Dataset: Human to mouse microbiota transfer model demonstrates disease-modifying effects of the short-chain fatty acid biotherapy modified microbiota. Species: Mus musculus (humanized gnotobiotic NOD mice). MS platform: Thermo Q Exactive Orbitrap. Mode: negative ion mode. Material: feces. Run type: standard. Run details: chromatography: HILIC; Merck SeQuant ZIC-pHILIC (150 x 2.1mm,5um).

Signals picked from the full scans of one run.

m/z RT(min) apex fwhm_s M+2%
146.9659 11.53 2.9e6 15 -
101.9808 11.53 2.4e5 26 -
352.0672 11.55 3.5e6 23 3
203.0826 11.58 3.9e6 18 -
225.0645 11.60 6.4e5 20 -
283.0783 11.63 1.3e6 15 3
289.0717 11.67 1.0e7 45 2
119.0349 11.71 2.3e5 21 -
256.0593 11.74 2.5e5 17 42
325.0483 11.77 4.0e5 41 36
206.9498 11.88 8.8e5 444 -
312.9143 11.90 5.1e5 375 -
121.0506 11.94 1.9e6 14 -
228.9317 11.96 1.5e6 446 -
484.8502 11.97 2.7e5 204 -
367.8815 11.99 5.3e5 85 -
122.9675 12.01 1.2e6 416 -
506.8317 12.01 5.3e5 242 6
400.8675 12.02 1.9e6 250 -
612.7960 12.02 5.6e5 150 -
347.8857 12.05 7.2e5 146 -
824.7246 12.07 3.6e5 82 -
272.9217 12.20 2.3e5 432 -
131.0462 12.29 1.4e6 14 -
88.0403 12.29 7.2e5 13 -
140.9781 12.40 7.2e5 395 -
187.1087 12.45 3.4e6 16 -
150.0421 12.45 3.2e6 16 -
172.0240 12.45 3.9e5 16 -
209.0907 12.47 3.7e5 15 -
188.1122 12.50 3.3e5 16 -
330.0609 12.53 2.3e5 27 -
162.9600 12.66 8.5e5 447 -
114.0560 12.66 7.9e5 14 -
322.1143 12.66 3.6e5 15 -
268.9243 12.70 2.3e5 369 -
184.9679 12.77 1.6e6 401 -
100.9855 12.78 6.2e6 487 -
144.9754 12.78 3.1e6 458 -
152.9958 12.80 5.4e5 28 -
188.9054 12.91 3.5e5 18 -
126.9050 12.92 2.9e6 19 -
321.0492 12.94 2.7e5 24 -
206.1033 13.00 3.2e5 13 -
144.1029 13.02 2.7e5 13 -
180.0666 13.04 3.9e5 18 -
283.0783 13.21 6.0e5 18 -
164.0387 13.23 2.0e6 18 -
256.0593 13.23 4.6e5 16 35
129.0193 13.32 4.0e5 15 -
290.0885 13.34 3.0e5 15 -
308.0987 13.48 1.8e6 15 -
114.9948 13.61 2.5e5 14 -
166.9573 13.62 7.7e5 267 -
115.0036 13.64 3.8e7 16 1
193.0716 13.64 3.2e5 15 -
417.8555 13.64 3.1e5 79 -
364.8732 13.65 3.7e5 116 -
114.9916 13.67 2.8e5 7 -
334.8961 13.70 1.4e6 363 -
397.8594 13.70 3.8e5 70 -
311.8916 13.70 3.5e5 80 -
434.8426 13.70 2.8e5 154 -
115.0120 13.70 2.7e5 19 -
294.9034 13.73 1.2e6 364 -
344.8770 13.75 5.3e5 83 -
394.8505 13.76 4.8e5 314 -
291.8953 13.81 5.0e5 144 -
500.8158 13.81 3.3e5 146 -
450.8424 13.81 2.5e5 61 -
181.0717 14.11 4.5e6 14 1
217.0483 14.11 3.8e5 15 32
111.0087 14.13 3.5e5 16 -
143.0349 14.16 6.0e5 17 -
188.0564 14.40 2.6e6 16 1
130.0509 14.45 1.4e6 14 -
134.8653 14.45 2.4e5 117 -
487.3054 14.46 1.5e6 29 35
180.9262 14.48 2.8e5 20 -
431.8596 14.53 1.8e6 21 -
96.9697 14.54 2.0e6 21 40
165.0193 14.62 5.6e5 22 -
157.0366 14.65 3.5e5 17 -
146.0458 14.85 6.4e5 16 -
265.0830 14.85 3.1e5 17 -
131.0349 15.05 7.1e6 15 1
145.0618 15.05 8.5e5 17 -
487.0998 15.05 4.7e5 15 4
663.0857 15.23 3.0e5 16 -
102.0559 15.34 5.3e5 6 -
102.0560 15.41 5.9e5 10 -
225.0993 15.47 4.9e5 15 -
85.0294 15.50 6.0e5 5 -
85.0293 15.59 1.4e6 6 -
129.0192 15.64 3.8e7 14 1
168.9906 15.64 1.0e6 17 -
169.0116 15.66 3.4e5 15 -
151.0011 15.66 2.7e5 13 -
163.0010 15.66 2.7e5 16 -
713.4737 15.66 2.3e5 40 -
